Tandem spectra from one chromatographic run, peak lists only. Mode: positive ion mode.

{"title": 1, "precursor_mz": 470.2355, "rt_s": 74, "mz_values": [97.028,110.070,112.051,112.998,147.077,152.055,155.080,171.077,185.092,188.114,196.106,197.105,214.124,226.198,242.111,245.111,266.136,268.132,269.127,269.166,273.168,280.031,283.143,295.032,301.185,315.161,347.103,347.682,361.664,362.181,389.125,412.221,427.240,455.198,455.242,470.233], "intensity_values": [309,309,818,329,932,436,590,684,463,335,355,416,396,422,503,442,382,510,490,402,315,355,382,456,362,583,322,677,315,670,315,375,469,335,999,523]}

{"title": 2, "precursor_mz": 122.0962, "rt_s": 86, "mz_values": [77.038,79.054,80.055,91.055,95.047,96.049,99.950,103.055,105.046,105.070,106.072,109.942,120.054], "intensity_values": [336,308,60,57,164,45,88,271,77,999,136,57,45]}

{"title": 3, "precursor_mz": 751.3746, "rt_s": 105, "mz_values": [147.108,152.060,178.064,189.079,204.123,227.155,244.168,245.168,283.101,283.179,284.094,301.184,302.100,302.197,340.208,352.157,356.064,448.439,452.176,465.163,475.582,480.495,487.235,516.142,521.229,551.707,579.480,608.322,621.937,622.021,625.914,643.440,665.436,671.838,729.934,751.373], "intensity_values": [101,187,178,105,108,101,215,145,147,98,98,197,98,126,115,178,96,138,94,105,94,152,112,108,105,103,150,117,117,229,115,140,117,112,119,999]}

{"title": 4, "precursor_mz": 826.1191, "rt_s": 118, "mz_values": [188.071,189.076,205.096,622.029,623.031], "intensity_values": [426,48,255,999,112]}

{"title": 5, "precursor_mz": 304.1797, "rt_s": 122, "mz_values": [84.078,91.052,98.061,117.034,120.078,130.066,130.107,143.084,153.101,158.093,159.112,172.109,175.085,200.108,201.106,217.134,218.135,245.127,246.136,304.176], "intensity_values": [78,67,154,41,73,45,42,51,52,42,63,55,157,84,40,457,53,999,80,150]}

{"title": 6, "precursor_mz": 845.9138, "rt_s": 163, "mz_values": [120.077,183.148,188.070,189.082,201.121,205.095,211.142,212.148,229.118,242.115,286.176,318.179,379.711,415.235,416.244,417.212,422.195,546.269,547.283,612.798,634.219,645.348,649.324,664.882,665.334,668.292,669.353,676.969,677.813,687.829,743.362,743.871,744.383,836.395,837.426,845.913], "intensity_values": [107,327,87,100,80,70,238,109,73,107,132,68,101,890,163,76,72,74,65,75,62,72,86,65,72,74,67,81,106,98,104,82,91,67,70,999]}

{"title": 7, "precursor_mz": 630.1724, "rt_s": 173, "mz_values": [86.098,129.053,131.121,153.016,197.010,213.127,229.105,248.144,253.043,260.115,263.140,303.085,304.087,325.075,331.100,339.206,377.057,395.060,397.113,423.503,427.068,441.702,443.160,449.236,476.113,483.114,487.121,494.737,497.306,500.371,503.083,521.105,533.259,560.722,577.145,608.273], "intensity_values": [179,108,142,149,113,118,124,136,111,113,133,999,163,312,911,131,127,240,136,120,108,108,131,118,289,262,160,108,111,151,170,240,118,108,127,106]}

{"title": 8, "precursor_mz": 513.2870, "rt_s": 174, "mz_values": [120.079,121.087,136.074,141.099,171.113,171.147,173.096,176.104,185.163,198.119,199.143,207.049,211.152,217.131,218.137,225.094,231.126,245.113,256.155,257.111,271.098,295.118,342.180,355.163,358.206,361.746,382.004,390.920,392.140,397.212,416.906,427.265,455.266,457.492,472.294,486.278], "intensity_values": [200,127,119,99,118,218,82,90,125,90,136,77,112,156,150,82,80,999,100,84,91,78,110,108,77,78,81,84,84,78,88,127,368,87,109,199]}

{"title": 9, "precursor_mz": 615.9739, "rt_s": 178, "mz_values": [87.994,120.081,127.048,129.057,140.071,152.055,169.102,173.089,183.113,219.096,226.163,228.131,229.097,229.125,229.160,233.032,244.098,263.146,284.910,293.151,303.089,304.108,311.075,319.660,413.200,438.913,442.541,478.012,526.123,531.903,532.012,540.011,550.077,611.585,613.294,615.971], "intensity_values": [402,437,520,312,347,305,333,506,409,312,312,312,652,395,305,375,389,312,340,354,694,319,333,416,340,326,395,375,389,347,326,999,389,409,375,381]}

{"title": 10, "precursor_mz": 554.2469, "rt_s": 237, "mz_values": [84.083,85.026,146.059,157.132,174.997,215.142,217.135,231.123,243.031,246.878,273.010,283.198,300.922,313.878,317.089,321.225,340.151,352.943,360.130,367.151,398.125,419.207,435.273,462.012,472.699,489.251,494.951,500.264,518.232,519.184,519.325,536.238,537.241,538.248,550.378,554.245], "intensity_values": [17,17,13,15,16,15,18,14,27,15,21,17,19,15,17,25,19,14,13,13,19,13,14,19,16,15,15,14,55,13,13,235,65,20,13,999]}

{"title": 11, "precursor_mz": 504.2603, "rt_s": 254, "mz_values": [121.084,129.097,130.122,179.906,206.927,211.118,240.089,241.201,243.093,248.910,273.191,282.174,288.147,304.999,306.151,319.219,348.186,372.864,372.952,373.011,430.164,440.241,447.245,448.664,461.211,464.253,466.208,468.952,473.027,486.253,487.317,504.261], "intensity_values": [65,62,81,42,40,55,106,50,45,64,35,69,67,42,49,54,76,141,62,40,71,50,50,84,49,82,49,54,40,227,54,999]}

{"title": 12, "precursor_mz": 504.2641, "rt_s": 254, "mz_values": [86.101,116.000,124.016,127.087,131.088,188.914,188.969,235.003,261.013,278.056,289.209,294.167,338.108,358.971,362.052,369.901,371.955,390.852,395.120,401.740,424.256,429.231,441.842,442.978,443.816,445.911,447.227,450.242,458.267,460.269,484.227,486.223,486.256,487.210,487.258,504.262], "intensity_values": [68,50,57,44,59,41,34,36,50,48,63,46,54,44,51,56,34,34,35,41,31,46,46,48,31,50,44,51,36,52,47,44,131,36,52,999]}

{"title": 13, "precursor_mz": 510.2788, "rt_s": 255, "mz_values": [86.054,115.958,118.993,120.005,149.008,158.098,175.148,186.993,195.004,223.108,229.001,255.013,264.104,284.828,288.833,292.999,299.147,326.089,349.096,351.704,371.900,375.216,412.284,438.882,456.242,474.265,476.263,484.215,492.281,504.779,507.320,508.258,510.282], "intensity_values": [72,61,39,68,55,70,46,41,87,59,37,59,54,48,72,61,76,72,68,61,41,50,52,57,87,287,67,43,65,87,63,55,999]}

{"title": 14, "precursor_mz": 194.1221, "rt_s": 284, "mz_values": [76.927,97.064,104.031,107.047,110.059,132.000,132.069,132.926,135.043,136.047,167.073,180.968,194.121], "intensity_values": [52,68,78,537,60,49,43,52,999,41,47,54,135]}

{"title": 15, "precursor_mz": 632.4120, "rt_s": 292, "mz_values": [245.153,337.253,355.263,356.266,357.270,373.272,374.277,410.255,431.279,447.241,465.254,466.255,483.265], "intensity_values": [52,45,999,316,46,242,66,45,143,146,282,72,48]}

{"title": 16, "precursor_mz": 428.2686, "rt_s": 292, "mz_values": [145.102,245.154,337.255,355.263,356.267,373.275,411.220], "intensity_values": [41,50,43,999,290,53,73]}

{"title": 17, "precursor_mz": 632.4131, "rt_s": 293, "mz_values": [337.253,355.263,356.267,357.271,373.273,374.278,431.278,447.241,465.251,466.260,483.269], "intensity_values": [44,999,293,44,238,91,129,134,299,71,68]}

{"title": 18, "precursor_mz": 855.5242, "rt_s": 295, "mz_values": [86.097,120.084,183.146,203.097,231.175,245.131,298.176,323.130,326.173,343.187,347.159,355.258,399.218,431.283,432.274,447.244,448.252,450.242,453.256,455.263,465.252,466.257,467.266,483.252,484.275,504.267,550.332,633.385,642.879,649.747,673.298,680.860,715.699,735.285,837.532,855.528], "intensity_values": [121,62,67,41,69,102,41,50,44,56,44,74,46,144,50,314,80,53,160,44,612,109,51,73,62,49,41,47,69,42,47,51,53,56,45,999]}

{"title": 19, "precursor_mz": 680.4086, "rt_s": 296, "mz_values": [337.260,355.262,356.264,373.275,374.274,410.264,410.758,419.763,428.770,431.272,436.715,437.776,445.775,447.246,448.254,453.272,465.252,476.275,545.214,598.350,614.906,615.052,615.377,632.407,632.908,651.381], "intensity_values": [55,999,252,374,93,40,40,67,46,55,48,58,68,96,60,45,337,55,42,61,53,46,40,73,116,53]}

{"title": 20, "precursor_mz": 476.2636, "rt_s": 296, "mz_values": [159.121,213.165,229.157,247.167,261.190,314.177,352.215,355.263,356.270,357.277,401.257,429.230,431.249,432.281,433.295,434.298,447.244,448.240,456.242,465.249,466.253,473.305], "intensity_values": [47,62,66,49,64,56,42,999,163,57,53,84,49,185,50,40,412,67,58,605,269,52]}

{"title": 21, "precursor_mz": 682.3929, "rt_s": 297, "mz_values": [245.152,294.938,337.246,338.237,355.261,356.266,373.272,412.254,419.264,431.270,437.759,447.249,456.751,457.238,465.247,466.262,487.328,522.239,568.827,597.851,604.729,607.375,610.236,611.375,615.365,623.403,623.909,630.342,642.375,642.864,651.396,657.337,663.163], "intensity_values": [46,53,68,41,999,283,489,50,45,45,49,231,103,82,68,108,47,49,50,45,41,57,50,56,62,160,134,60,41,42,81,47,43]}

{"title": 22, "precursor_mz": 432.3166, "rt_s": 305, "mz_values": [76.039,105.070,109.098,123.084,131.084,135.118,145.067,165.136,170.110,175.148,177.164,194.947,199.150,200.153,203.174,213.150,215.190,226.168,237.128,238.145,243.177,286.174,288.977,295.235,304.796,305.195,321.262,339.228,339.265,340.279,346.920,350.922,365.019,413.254,415.308,429.271], "intensity_values": [685,999,428,614,599,699,400,927,671,685,585,528,342,542,528,585,614,428,542,471,657,371,585,614,628,471,385,443,342,500,328,514,556,571,414,428]}

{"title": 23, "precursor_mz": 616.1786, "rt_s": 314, "mz_values": [80.949,84.080,90.976,102.052,136.071,186.966,192.886,213.035,274.960,277.893,283.110,287.769,288.931,289.944,300.888,331.952,340.829,351.955,370.890,400.861,402.816,404.855,415.840,422.830,455.983,457.984,477.986,485.187,507.032,519.995,525.723,540.004,557.176,602.040,613.272,616.172], "intensity_values": [428,404,523,999,416,690,523,333,309,333,357,464,464,440,928,309,464,428,357,523,416,380,297,309,511,392,630,416,428,452,357,357,844,309,583,452]}

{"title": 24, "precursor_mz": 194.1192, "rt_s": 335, "mz_values": [79.053,84.958,107.049,110.083,113.941,125.079,135.043,136.045,149.060,154.931], "intensity_values": [72,112,999,100,91,117,653,95,95,76]}

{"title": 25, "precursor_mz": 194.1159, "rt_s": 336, "mz_values": [84.958,106.989,107.048,111.043,120.083,121.027,135.044,136.045,167.995,174.980,194.115], "intensity_values": [71,75,717,120,77,51,999,122,87,67,66]}

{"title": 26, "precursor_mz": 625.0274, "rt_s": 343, "mz_values": [477.989,540.005,558.017,622.028,623.031], "intensity_values": [55,118,41,999,167]}

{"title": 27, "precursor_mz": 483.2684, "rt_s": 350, "mz_values": [81.069,90.976,128.950,136.921,139.924,194.863,201.040,262.107,265.100,329.972,342.882,345.148,369.896,375.252,397.266,437.264,438.151,438.269,439.264,444.404,455.267,455.807,471.802,472.087], "intensity_values": [66,45,73,79,79,57,88,67,67,48,43,45,42,42,49,999,76,255,113,67,72,42,67,42]}

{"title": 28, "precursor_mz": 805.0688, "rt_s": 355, "mz_values": [415.282,416.285,433.293], "intensity_values": [999,221,160]}

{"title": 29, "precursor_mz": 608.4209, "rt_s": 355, "mz_values": [339.269,357.279,358.282,403.270,431.249,449.256,450.259,467.268], "intensity_values": [46,999,233,44,129,218,84,99]}

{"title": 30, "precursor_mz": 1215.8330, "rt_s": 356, "mz_values": [431.257,437.264,823.540,824.544,825.545,829.557], "intensity_values": [55,88,999,541,143,149]}

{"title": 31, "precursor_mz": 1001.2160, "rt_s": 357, "mz_values": [357.280,358.279,599.415,608.419,608.920,609.423,609.923,823.535], "intensity_values": [143,69,70,999,804,248,115,53]}

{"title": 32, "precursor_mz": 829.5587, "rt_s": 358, "mz_values": [184.077,415.282,416.281,433.303,437.193,437.264,438.194,438.263,439.270,829.546], "intensity_values": [47,122,67,59,315,999,102,310,63,71]}

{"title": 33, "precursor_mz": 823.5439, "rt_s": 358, "mz_values": [145.992,197.122,261.182,301.029,306.136,326.126,357.280,411.190,415.282,416.291,426.204,428.327,431.250,433.252,433.298,434.822,437.197,437.267,438.201,449.258,452.236,455.231,467.266,505.245,548.242,609.391,610.381,627.393,627.894,628.394,629.927,633.383,648.918,676.764,810.658,823.543], "intensity_values": [31,32,26,28,26,47,61,49,104,34,31,31,204,34,29,42,97,277,29,58,34,30,87,27,26,30,34,168,132,96,38,29,28,39,39,999]}

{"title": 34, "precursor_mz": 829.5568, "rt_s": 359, "mz_values": [184.072,415.280,437.190,437.264,438.201,438.271,829.548], "intensity_values": [87,48,141,999,51,173,71]}

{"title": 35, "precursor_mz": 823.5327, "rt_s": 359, "mz_values": [136.081,262.193,344.181,359.285,362.924,382.326,415.274,415.309,416.292,431.248,431.765,432.271,433.297,435.246,437.199,437.265,449.257,451.245,467.278,512.711,545.367,573.236,615.394,627.400,627.893,627.929,628.394,628.891,630.888,708.567,725.416,753.725,769.431,778.798,794.462,823.540], "intensity_values": [47,40,47,37,33,37,37,33,37,257,40,40,54,46,69,133,98,29,46,33,34,40,30,123,71,45,40,40,40,35,29,47,40,47,30,999]}

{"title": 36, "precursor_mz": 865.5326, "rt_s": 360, "mz_values": [80.948,136.049,248.128,261.159,294.192,357.272,402.794,415.280,434.236,437.189,437.266,438.271,471.244,473.064,473.238,474.246,475.243,476.269,476.803,495.225,496.239,529.223,538.398,573.242,637.142,664.342,668.875,676.619,693.732,712.945,823.539,824.538,831.086,845.502,846.526,853.435], "intensity_values": [137,69,57,64,61,50,61,64,114,121,322,103,53,59,999,383,454,62,91,69,93,96,50,59,48,50,66,119,64,62,189,66,78,62,78,61]}

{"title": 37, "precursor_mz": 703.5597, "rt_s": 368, "mz_values": [90.975,98.980,124.994,128.951,156.012,164.930,184.073,200.952,218.997,226.122,226.895,226.951,252.960,315.191,317.903,322.902,342.068,361.860,372.814,406.858,430.858,431.840,436.898,437.258,478.347,494.817,521.814,568.199,606.117,606.900,615.940,623.178,641.175,703.565], "intensity_values": [156,102,61,61,75,91,999,114,91,85,73,256,61,91,47,55,49,67,73,49,69,51,41,61,49,55,71,61,53,51,87,55,49,77]}

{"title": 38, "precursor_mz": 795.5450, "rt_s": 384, "mz_values": [81.071,90.975,146.983,176.008,184.075,184.118,200.046,220.938,226.949,252.876,288.881,289.150,306.980,316.997,327.230,331.186,352.913,413.077,459.274,504.330,546.465,570.977,613.524,615.566,666.474,686.826,705.451,717.346,723.151,725.574,737.580,749.797,758.933,781.643,793.431,795.548], "intensity_values": [109,144,76,79,485,93,79,79,109,84,73,98,71,95,68,161,76,65,95,93,73,84,76,95,90,101,76,103,95,226,71,87,73,79,71,999]}

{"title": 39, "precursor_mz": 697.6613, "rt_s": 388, "mz_values": [116.996,184.074,184.883,215.138,219.919,226.948,228.963,233.025,242.842,248.050,252.881,275.091,279.269,301.122,302.180,308.949,324.810,360.324,360.893,361.236,361.327,373.213,398.285,401.461,427.208,430.911,445.221,477.309,479.373,503.221,568.112,599.186,603.521,655.991,680.638,695.038], "intensity_values": [95,336,62,85,54,168,62,90,59,83,73,88,62,88,80,57,69,999,66,85,339,83,64,66,73,59,62,71,71,85,107,54,66,64,90,62]}

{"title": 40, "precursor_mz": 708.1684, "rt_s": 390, "mz_values": [83.062,158.965,184.071,184.890,185.075,200.953,708.174], "intensity_values": [48,51,999,59,201,77,183]}

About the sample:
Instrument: maXis
Extract: methanol
Medium: fecal culture medium with bile salts
Method: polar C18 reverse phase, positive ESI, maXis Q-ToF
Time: 72 h anaerobic incubation
Strain: Gardnerella vaginalis JCP8017A
Run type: medium control
Study: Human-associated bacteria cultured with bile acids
